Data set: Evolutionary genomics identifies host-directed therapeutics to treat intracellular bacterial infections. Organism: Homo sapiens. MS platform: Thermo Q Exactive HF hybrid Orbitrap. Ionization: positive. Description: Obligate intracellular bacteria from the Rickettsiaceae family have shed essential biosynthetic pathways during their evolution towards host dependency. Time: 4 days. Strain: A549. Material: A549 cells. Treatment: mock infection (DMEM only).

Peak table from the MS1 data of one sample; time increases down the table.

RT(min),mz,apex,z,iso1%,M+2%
5.89,1437.1439,3.3e6,-,-,-
5.89,1522.1142,1.9e6,-,-,-
5.89,657.5815,1.9e6,-,-,-
5.89,767.3317,1.3e6,-,-,-
5.90,1582.2028,4.1e6,-,-,-
5.90,869.6741,2.4e6,-,-,-
5.90,917.6115,2.1e6,1,74,-
5.90,768.9459,2.0e6,-,-,-
5.90,769.7621,1.6e6,-,-,-
5.90,1467.9127,1.4e6,-,-,-
5.90,1462.1517,5.8e6,1,90,-
5.90,769.4752,2.4e6,-,-,-
5.91,1556.1962,1.1e7,-,-,-
5.91,603.5345,7.7e6,-,-,-
5.91,1564.1696,5.1e6,1,112,-
5.91,1562.1266,2.9e6,-,-,-
5.91,1521.1073,2.3e6,-,-,-
5.91,764.5592,2.2e6,-,-,-
5.91,851.6352,1.2e6,-,-,-
5.92,1566.2188,3.8e6,1,96,-
5.92,608.5247,3.0e6,-,-,-
5.92,1438.1518,2.9e6,-,-,-
5.92,745.5310,1.7e6,-,-,-
5.93,863.6352,7.5e6,-,-,-
5.93,1566.2004,3.1e6,-,-,-
5.93,604.5380,3.0e6,-,-,-
5.93,744.2084,2.3e6,-,-,-
5.93,778.6443,1.4e6,-,-,-
5.94,813.5739,1.7e6,-,-,-
5.95,795.5722,1.0e7,-,-,-
5.95,1463.0892,5.0e6,-,-,-
5.95,721.6891,2.6e6,-,-,-
5.95,1264.8314,2.6e6,-,-,-
5.95,744.9611,2.3e6,-,-,-
5.95,743.4249,1.5e6,-,-,-
5.95,816.6269,1.4e6,-,-,-
5.95,1496.1898,3.5e6,-,-,-
5.95,720.2290,3.2e6,1,47,-
5.95,719.4842,2.6e6,-,-,-
5.95,1480.1660,2.4e6,1,81,-
5.95,1568.2156,1.9e6,-,-,-
5.96,1438.1212,5.0e6,-,-,-
5.96,742.5719,2.2e6,-,-,-
5.96,805.5763,2.1e6,-,-,-
5.96,797.5796,1.9e6,-,-,-
5.97,1263.8284,2.8e6,-,-,-
5.97,1565.1911,2.3e6,-,-,-
5.97,1521.1056,2.1e6,-,-,-
5.97,1570.2144,1.8e6,1,87,-
5.97,718.5004,1.8e6,-,-,-
5.97,638.6556,1.8e6,-,-,-
5.97,715.5479,1.7e6,-,-,-
5.97,1507.1865,5.9e6,1,49,-
5.97,540.5353,4.4e6,-,-,-
5.97,1545.2039,3.2e6,-,-,-
5.97,624.6400,1.7e6,-,-,-
5.97,889.6516,1.6e6,-,-,-
5.98,1439.1237,4.1e6,-,-,-
5.98,1495.0997,2.4e6,-,-,-
5.99,842.5897,1.0e7,-,-,-
5.99,1446.1257,7.9e6,1,101,63
5.99,1534.2058,6.4e6,-,-,-
5.99,1496.1252,6.0e6,1,111,-
5.99,1444.0697,2.4e6,1,73,-
6.00,1521.2083,9.2e6,-,-,-
6.00,1383.0355,2.8e6,1,97,-
6.01,1514.1482,5.7e6,-,-,-
6.01,1503.0955,3.7e6,-,-,-
6.01,779.5697,2.7e6,-,-,-
6.01,813.6637,2.0e6,-,-,-
6.01,843.5927,6.7e6,-,-,-
6.01,1548.2188,3.8e6,-,-,-
6.01,808.6213,2.9e6,-,-,-
6.01,486.2987,1.5e6,-,-,-
6.02,1522.1510,1.1e7,1,94,-
6.02,585.5245,5.3e6,-,-,-
6.02,327.0780,2.3e6,-,-,-
6.02,1535.2087,2.2e6,-,-,-
6.02,1388.9876,1.9e6,-,-,-
6.03,1452.0790,9.9e6,1,104,48
6.03,1342.9261,9.1e6,1,91,52
6.03,1470.0907,8.0e6,1,92,-
6.03,746.9808,6.6e6,1,49,-
6.03,1478.0910,5.1e6,1,109,-
6.03,1502.0910,5.0e6,-,-,-
6.03,736.5436,3.9e6,-,-,-
6.03,1504.1027,3.1e6,-,-,-
6.03,769.5920,2.8e6,-,-,-
6.03,373.2964,2.0e6,-,-,-
6.03,373.0568,1.4e6,-,-,-
6.03,1520.1036,2.2e6,-,-,-
6.03,752.3363,2.2e6,-,-,-
6.03,1435.0652,1.9e6,-,-,-
6.03,373.0453,1.8e6,-,-,-
6.03,1493.3002,1.2e6,-,-,-
6.04,301.7873,6.1e6,-,-,-
6.04,746.9321,2.8e6,-,-,-
6.04,847.7267,2.6e6,-,-,-
6.04,586.5288,2.2e6,-,-,-
6.04,666.4646,1.9e6,-,-,-
6.05,804.6605,3.5e6,-,-,-
6.05,1412.0589,2.0e6,-,-,-
6.05,737.5477,1.7e6,-,-,-
6.05,746.2510,5.2e6,-,-,-
6.05,1480.0997,2.8e6,-,-,-
6.06,748.7671,2.4e6,-,-,-
6.06,740.9407,1.9e6,-,-,-
6.06,1436.0702,1.8e6,-,-,-
6.07,740.9055,1.8e6,-,-,-
6.07,1502.1671,2.8e6,-,-,-
6.07,1528.1775,2.3e6,-,-,-
6.08,827.6660,5.2e6,1,59,-
6.08,768.5878,4.7e6,-,-,-
6.08,783.5718,2.8e6,-,-,-
6.08,1531.2191,2.1e6,-,-,-
6.09,934.6386,2.4e6,1,49,-
6.09,1549.1742,2.3e6,-,-,-
6.09,802.6577,1.5e6,-,-,-
6.10,714.5434,3.1e6,-,-,-
6.10,774.0093,1.6e6,-,-,-
6.10,782.5683,5.4e6,-,-,-
6.10,1572.2340,4.1e6,1,91,45
6.10,707.5420,1.6e6,-,-,-
6.10,873.7429,1.5e6,-,-,-
6.11,676.5275,6.3e6,1,45,-
6.11,773.8465,3.8e6,1,48,-
6.11,820.5831,3.0e6,-,-,-
6.11,1567.1917,3.0e6,-,-,-
6.11,771.3836,2.4e6,-,-,-
6.11,772.2197,2.3e6,3,178,-
6.11,1530.2112,2.3e6,-,-,-
6.11,831.6788,1.6e6,-,-,-
6.12,810.6366,8.5e6,1,58,-
6.12,771.3928,1.8e6,-,-,-
6.12,915.6683,1.4e6,-,-,-
6.12,540.5351,3.2e6,1,48,-
6.12,773.5573,2.5e6,-,-,-
6.12,1504.1939,1.9e6,1,80,-
6.12,817.5790,1.6e6,-,-,-
6.13,830.6755,2.8e6,-,-,-
6.13,821.5874,2.0e6,-,-,-
6.13,781.5918,1.6e6,-,-,-
6.13,1451.1491,1.5e6,-,-,-
6.13,772.9556,9.8e5,-,-,-
6.14,301.7879,6.7e6,-,-,-
6.14,808.6220,3.8e6,-,-,-
6.14,1571.2442,3.1e6,-,-,-
6.14,301.7988,2.7e6,-,-,-
6.14,1554.2020,1.8e6,-,-,-
6.14,1582.2116,1.2e6,-,-,-
6.14,868.6070,1.1e6,-,-,-
6.14,716.5590,1.3e6,-,-,-
6.14,1503.1677,1.1e6,-,-,-
6.14,1481.2059,9.4e5,-,-,-
6.15,1448.1439,9.2e6,1,87,58
6.15,1585.2333,7.6e6,-,-,-
6.15,1473.1100,4.2e6,-,-,-
6.15,562.5278,3.1e6,-,-,-
6.15,1446.0904,2.5e6,1,91,-
6.15,914.6632,2.2e6,-,-,-
6.15,724.5261,1.9e6,1,57,-
6.15,888.6474,1.8e6,1,65,-
6.15,829.6753,1.0e6,-,-,-
6.15,1461.1142,9.2e5,-,-,-
6.16,827.6320,1.0e7,1,29,-
6.16,658.5406,8.9e6,1,43,-
6.16,1558.2082,6.2e6,-,-,-
6.16,1484.1081,2.8e6,-,-,-
6.16,809.6244,2.2e6,-,-,-
6.16,1434.0903,2.0e6,-,-,-
6.16,520.5088,1.7e6,-,-,-
6.16,862.6308,1.4e6,-,-,-
6.17,1501.1698,4.4e6,-,-,-
6.17,462.2978,2.7e6,-,-,-
6.17,480.3084,1.9e6,-,-,-
6.17,1436.1326,1.1e6,-,-,-
6.17,1522.1197,3.7e6,-,-,-
6.17,803.6631,2.2e6,-,-,-
6.17,870.6697,1.4e6,-,-,-
6.17,1582.1905,1.0e6,-,-,-
6.17,813.0366,9.6e5,-,-,-
6.18,865.6513,1.1e7,-,-,-
6.18,561.5241,7.0e6,-,-,-
6.18,1435.0935,2.9e6,-,-,-
6.18,720.5535,1.8e6,-,-,-
6.18,1486.1496,1.7e6,-,-,-
6.18,1583.2146,1.5e6,-,-,-
6.18,1488.1811,1.2e6,-,-,-
6.18,364.2609,1.2e6,-,-,-
6.18,1564.1670,6.4e6,1,101,70
6.18,611.5394,4.1e6,1,56,-
6.18,339.2892,2.4e6,-,-,-
6.18,1485.1123,2.4e6,1,62,-
6.18,502.2924,1.1e6,-,-,-
6.18,591.5355,9.6e5,-,-,-
6.19,1430.0939,6.1e6,1,89,60
6.19,1591.1873,1.8e6,-,-,-
6.19,1531.1252,1.5e6,-,-,-
6.19,1462.1602,1.1e6,-,-,-
6.19,752.1974,9.4e5,-,-,-
6.20,846.6370,7.9e6,1,53,-
6.20,1574.2071,5.7e6,1,90,-
6.20,866.6537,3.5e6,-,-,-
6.20,678.5439,3.3e6,1,47,-
6.20,1487.1760,2.0e6,-,-,-
6.20,361.2736,1.1e6,-,-,-
6.20,1480.1100,1.0e7,1,82,43
6.20,1464.1364,8.7e6,1,82,50
6.20,1523.1211,3.9e6,-,-,-
6.20,853.6798,1.9e6,1,83,-
6.20,392.2915,1.1e6,-,-,-
6.21,1534.2161,9.5e6,1,101,49
6.21,740.5588,9.3e6,1,51,-
6.21,746.5642,4.4e6,-,-,-
6.21,1508.2053,3.9e6,1,105,-
6.21,784.5831,2.5e6,-,-,-
6.21,1458.1129,2.1e6,-,-,-
6.21,1512.1739,2.0e6,1,79,-
6.21,762.9876,1.6e6,-,-,-
6.21,849.7026,1.2e6,-,-,-
6.21,752.9350,1.1e6,-,-,-
6.21,603.5350,1.0e6,-,-,-
6.21,821.6601,8.7e5,-,-,-
6.22,801.6499,2.8e6,-,-,-
6.22,1530.1266,1.9e6,-,-,-
6.22,484.2824,1.5e6,-,-,-
6.22,774.5429,1.2e6,-,-,-
6.23,1490.1510,1.1e7,1,92,-
6.23,758.5694,8.3e6,1,43,-
6.23,684.5565,6.0e6,1,49,-
6.23,834.6378,1.3e6,-,-,-
6.24,550.6281,3.8e6,-,-,-
6.24,634.5396,3.1e6,-,-,-
6.24,767.5791,1.8e6,-,-,-
6.24,761.3897,1.2e6,-,-,-
6.25,1532.1618,3.9e6,1,94,-
6.25,1588.2410,2.2e6,-,-,-
6.25,890.6615,6.7e6,1,72,21
6.25,1546.2137,5.2e6,-,-,-
6.25,804.5907,3.1e6,-,-,-
6.25,1520.1840,3.1e6,-,-,-
6.25,828.6676,1.7e6,-,-,-
6.26,1492.1632,9.2e6,1,69,35
6.26,587.5401,2.6e6,-,-,-
6.26,1573.2483,2.3e6,-,-,-
6.26,551.6319,1.7e6,-,-,-
6.27,810.5990,6.8e6,-,-,-
6.27,788.9769,2.7e6,-,-,-
6.27,563.5393,1.1e6,-,-,-
6.27,1547.2206,5.1e6,1,124,-
6.27,889.7387,4.4e6,-,-,-
6.27,875.7216,4.0e6,-,-,-
6.28,1518.1760,9.7e6,1,54,-
6.28,789.0268,7.7e6,2,135,-
6.29,788.2301,6.3e6,2,108,-
6.30,1522.2118,2.7e6,1,94,-
6.30,394.3002,1.7e6,-,-,-
6.30,794.8801,1.6e6,-,-,-
6.30,394.3133,1.5e6,-,-,-
6.30,1542.1780,1.1e7,1,94,44
6.30,819.5951,6.1e6,-,-,-
6.30,890.7401,3.0e6,-,-,-
6.31,789.8744,8.7e6,1,47,-
6.31,787.3411,7.8e6,1,49,-
6.31,790.0481,2.9e6,-,-,-
6.31,1581.2384,2.2e6,-,-,-
6.32,848.6537,8.1e6,1,49,-
6.32,788.4577,2.5e6,-,-,-
6.32,394.0627,1.7e6,-,-,-
6.32,815.9540,1.3e6,-,-,-
6.32,731.5758,5.0e6,-,-,-
6.32,811.6009,3.9e6,-,-,-
6.32,1528.1673,3.0e6,-,-,-
6.32,794.8375,2.2e6,-,-,-
6.32,793.6325,2.1e6,-,-,-
6.32,394.0493,1.7e6,-,-,-
6.33,1549.2345,4.3e6,-,-,-
6.33,788.7516,3.6e6,-,-,-
6.33,876.7247,2.3e6,-,-,-
6.34,791.5626,1.6e6,-,-,-
6.34,1555.1887,1.7e6,-,-,-
6.35,1499.1245,4.2e6,1,73,-
6.35,818.6429,3.9e6,-,-,-
6.35,1529.1717,3.4e6,-,-,-
6.35,1510.1196,2.2e6,1,66,-
6.35,774.5951,1.4e6,-,-,-
6.36,1587.2532,5.7e6,1,50,-
6.36,827.6350,4.9e6,-,-,-
6.36,1574.2490,3.2e6,1,76,-
6.36,852.6485,4.0e6,1,44,-
6.36,846.6702,3.6e6,1,64,-
6.36,790.5607,3.4e6,-,-,-
6.36,1566.1583,2.2e6,-,-,-
6.36,1556.1944,1.7e6,-,-,-
6.36,785.5885,1.4e6,-,-,-
6.37,865.6516,7.9e6,-,-,-
6.37,629.5508,6.6e6,1,41,14
6.37,1498.1206,5.0e6,-,-,-
6.37,870.6226,4.0e6,1,53,-
6.37,1530.1781,2.4e6,1,88,-
6.37,1554.1821,1.8e6,-,-,-
6.37,1501.1349,1.7e6,-,-,-
6.38,872.6874,4.1e6,-,-,-
6.38,857.6739,2.8e6,1,54,-
6.38,871.6893,2.5e6,-,-,-
6.38,815.7254,2.1e6,-,-,-
6.38,719.5769,1.1e6,-,-,-
6.38,1568.2007,5.2e6,1,94,54
6.38,792.5531,2.2e6,1,42,-
6.38,1567.1583,2.1e6,-,-,-
6.39,634.5401,9.5e6,1,47,14
6.39,766.5758,5.9e6,1,39,-
6.39,1484.9195,4.4e6,1,82,53
6.39,313.2733,4.3e6,-,-,-
6.39,549.4878,2.9e6,1,58,-
6.39,815.5638,1.9e6,-,-,-
6.39,901.7377,1.8e6,-,-,-
6.39,814.1966,1.7e6,-,-,-
6.39,1532.1900,1.2e6,-,-,-
6.39,1487.1230,1.2e6,-,-,-
6.39,625.6605,9.6e5,-,-,-
6.40,836.6131,7.3e6,1,47,-
6.40,873.6903,2.3e6,-,-,-
6.40,815.0495,1.8e6,-,-,-
6.40,1490.1150,1.6e6,1,114,-
6.40,808.6227,1.3e6,-,-,-
6.40,782.6033,1.1e6,-,-,-
6.40,916.7551,8.4e5,-,-,-
6.40,804.5907,1.0e7,1,51,15
6.40,856.6899,1.4e6,-,-,-
6.40,836.6537,1.3e6,-,-,-
6.40,732.5846,8.2e5,-,-,-
6.40,813.2962,8.2e5,-,-,-
6.41,820.6209,2.0e6,-,-,-
6.41,1592.2003,1.6e6,1,93,-
6.41,611.6457,1.1e6,-,-,-
6.41,735.5713,8.0e5,-,-,-
6.42,1282.8427,2.2e6,1,48,-
6.42,915.7523,1.5e6,-,-,-
6.42,1517.1362,1.3e6,-,-,-
6.42,823.4684,1.1e6,-,-,-
6.42,538.5389,1.1e6,-,-,-
6.42,638.6557,1.0e6,-,-,-
6.42,890.6626,7.8e6,1,64,-
6.42,681.4832,2.3e6,-,-,-
6.42,579.5348,1.8e6,-,-,-
6.43,878.6626,2.0e6,1,58,-
6.43,833.6504,1.8e6,1,45,-
6.43,745.5940,1.2e6,-,-,-
6.43,815.0390,9.8e5,-,-,-
6.43,624.6399,8.7e5,-,-,-
6.43,815.9544,8.6e5,-,-,-
6.44,846.6414,4.5e6,1,56,-
6.44,665.5117,1.2e6,1,57,-
6.45,787.6705,8.3e6,1,35,-
6.45,615.4960,7.8e6,1,44,-
6.45,761.6555,6.9e6,1,52,13
6.45,548.5398,6.4e6,1,46,-
6.45,1281.8413,4.0e6,-,-,-
6.45,537.5355,2.7e6,-,-,-
6.45,662.5624,2.6e6,-,-,-
6.45,631.4705,1.8e6,1,46,-
6.45,575.5030,4.2e6,1,54,-
6.45,301.7882,3.1e6,-,-,-
6.45,588.5332,1.2e6,-,-,-
6.45,697.3659,9.7e5,-,-,-
6.46,1466.1172,1.7e6,1,84,-
6.46,898.6994,1.3e6,-,-,-
6.47,585.5285,8.6e6,-,-,-
6.47,311.2577,6.2e6,1,16,-
6.47,339.2891,5.7e6,1,23,-
6.47,313.2734,4.1e6,1,22,-
6.47,589.4802,3.6e6,1,47,-
6.47,1524.1343,3.4e6,1,106,-
6.47,1535.1796,2.5e6,-,-,-
6.47,605.4542,1.2e6,-,-,-
6.47,789.6668,8.5e5,-,-,-
6.47,550.5553,1.5e6,-,-,-
6.47,593.5144,1.5e6,1,55,-
6.47,747.7250,1.4e6,-,-,-
6.47,1476.1291,1.1e6,-,-,-
6.47,1314.0663,1.1e6,-,-,-
6.48,1542.1798,5.4e6,1,88,-
6.48,1557.2299,3.1e6,1,127,52
6.48,782.6507,2.1e6,1,40,-
6.48,1181.9847,1.7e6,1,67,-
6.48,1154.7593,9.7e5,-,-,-
6.49,1586.2099,4.3e6,1,100,40
6.49,1549.1976,2.2e6,1,80,64
6.49,756.6330,1.6e6,1,53,-
6.49,1594.2153,1.4e6,-,-,-
6.49,1564.1547,1.3e6,-,-,-
6.49,1590.1642,1.1e6,1,89,-
6.49,1560.1919,5.1e6,1,93,57
6.49,847.6888,3.1e6,-,-,-
6.49,664.4575,2.1e6,-,-,-
6.49,1532.2083,2.0e6,1,77,-
6.49,613.5533,1.8e6,1,30,-
6.49,1536.1849,1.3e6,-,-,-
6.49,688.5494,8.1e5,-,-,-
